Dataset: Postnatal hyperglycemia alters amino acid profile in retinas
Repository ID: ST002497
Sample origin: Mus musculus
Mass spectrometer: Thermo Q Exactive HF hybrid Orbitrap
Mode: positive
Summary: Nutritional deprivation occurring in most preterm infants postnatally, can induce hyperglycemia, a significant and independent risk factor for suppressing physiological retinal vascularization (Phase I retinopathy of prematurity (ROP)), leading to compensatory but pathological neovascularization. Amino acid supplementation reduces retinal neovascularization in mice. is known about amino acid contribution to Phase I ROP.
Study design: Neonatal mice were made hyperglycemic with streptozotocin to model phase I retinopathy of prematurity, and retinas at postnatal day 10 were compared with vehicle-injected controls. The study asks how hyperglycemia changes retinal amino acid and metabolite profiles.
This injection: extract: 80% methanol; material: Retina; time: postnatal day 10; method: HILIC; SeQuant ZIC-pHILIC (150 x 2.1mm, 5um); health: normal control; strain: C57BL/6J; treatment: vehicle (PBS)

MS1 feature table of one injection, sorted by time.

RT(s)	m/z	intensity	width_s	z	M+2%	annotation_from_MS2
535	212.0948	1.2e7	33	1	-
535	124.0872	6.2e5	18	-	-
537	170.0922	9.1e6	16	1	-
537	306.0805	6.8e6	33	1	1
537	119.0897	4.5e6	13	1	-
537	118.0632	8.5e5	8	-	-
537	159.1126	5.3e5	12	1	-
538	118.0864	7.8e7	13	1	-
538	124.1001	1.4e7	15	-	-
538	72.0815	1.1e7	13	1	-
538	77.0919	1.8e6	13	-	-
541	118.1095	8.5e5	8	1	-
542	116.0486	8.3e5	5	-	-
543	284.0985	5.3e7	19	1	1
543	567.1909	1.5e6	16	1	-	C20H27N10O10+
543	285.0959	6.7e5	17	1	7
546	133.0608	8.9e5	14	-	-
547	589.1729	1.5e6	25	1	5
547	399.1620	1.5e6	13	1	-
548	116.0931	4.5e6	8	1	-
548	116.0476	3.6e6	10	-	-
548	116.1386	5.7e5	10	-	-
551	70.0658	1.5e7	10	-	-
551	116.0941	2.9e6	10	1	-
551	157.0970	1.0e6	21	1	-
551	203.1387	7.0e5	16	1	-
553	117.0679	1.4e6	17	1	-
553	327.1580	5.8e5	25	1	-
555	116.0707	4.6e8	20	1	-
555	122.0845	6.2e7	19	-	-
555	121.0813	2.2e6	16	-	-
555	231.1336	1.7e6	13	1	-	C10H19N2O4+
555	75.0763	1.3e6	19	-	-
555	322.0544	6.4e5	32	1	-
556	160.0966	1.0e6	16	1	-
556	71.0692	5.8e5	19	-	-
557	116.0482	5.1e6	13	1	-
557	122.0599	6.8e5	16	-	-
559	116.0941	2.7e6	6	-	-
559	116.0936	1.7e6	10	-	-
560	241.1543	4.5e6	17	1	-
563	116.0484	2.9e6	5	1	-
563	116.0940	2.0e6	9	-	-
563	189.1231	1.3e6	15	1	-
563	258.1081	5.6e5	20	1	-
565	116.0932	2.3e6	8	-	-
566	182.1250	1.1e6	13	-	-
567	170.0922	1.3e7	14	1	-
567	231.1700	1.2e6	13	1	-
567	116.0479	1.0e6	6	1	-
567	182.0359	9.7e5	9	1	-
569	182.0810	1.2e8	15	1	-
569	165.0544	1.5e7	14	1	-
569	136.0756	1.4e7	15	1	-
569	123.0442	4.4e6	14	1	-
569	119.0493	2.3e6	14	1	-	C8H7O+
569	147.0439	2.0e6	13	1	-
569	91.0548	1.5e6	13	1	-
569	226.0447	9.4e5	20	-	-
569	95.0497	9.0e5	13	1	-
569	363.1545	5.5e5	13	1	-
569	118.0653	5.0e5	13	1	-
570	192.1081	1.1e7	14	-	-
570	174.0847	9.0e5	12	-	-
570	145.0995	7.4e5	14	-	-
570	191.1048	5.3e5	14	-	-
572	212.0948	1.1e7	17	-	-
572	198.0887	2.9e6	11	1	-
572	204.0629	1.3e6	16	1	-	C9H11NNaO3+
572	182.1257	1.1e6	12	1	-
573	229.1544	3.7e6	14	1	-	C11H21N2O3+
573	234.0767	1.6e6	35	1	-
573	171.1127	6.9e5	85	-	-
574	146.0811	8.3e6	14	1	-
574	173.0920	3.1e6	11	1	-	C7H13N2O3+
576	134.0812	1.2e6	12	1	-
577	282.1192	3.2e6	27	1	-
577	244.1288	6.6e5	14	1	-
579	162.1490	5.0e6	4	-	-
580	162.0755	5.0e6	24	1	-
583	233.0628	6.4e5	18	-	-
584	162.0371	6.7e5	18	-	-
586	162.1121	8.0e8	16	1	1	C7H16NO3+
587	160.1332	8.4e7	16	1	-
587	163.1097	2.1e6	16	1	20
587	102.0918	1.2e6	16	1	-
587	103.0394	9.0e5	15	-	-
588	146.1175	4.5e7	15	1	-
588	161.9991	7.4e5	7	-	-
590	247.0573	9.7e5	13	1	-
592	259.0922	5.4e5	12	-	-
593	144.9822	1.6e6	18	1	42
593	407.1106	4.9e5	12	1	-
595	385.1284	1.1e7	12	1	3
597	203.0524	1.3e6	19	1	-
597	175.1076	7.5e5	14	-	-
597	262.1282	6.5e5	11	1	-
598	166.0531	2.1e6	13	1	4
598	322.1065	1.7e6	13	1	4
598	172.0669	5.1e5	11	-	-
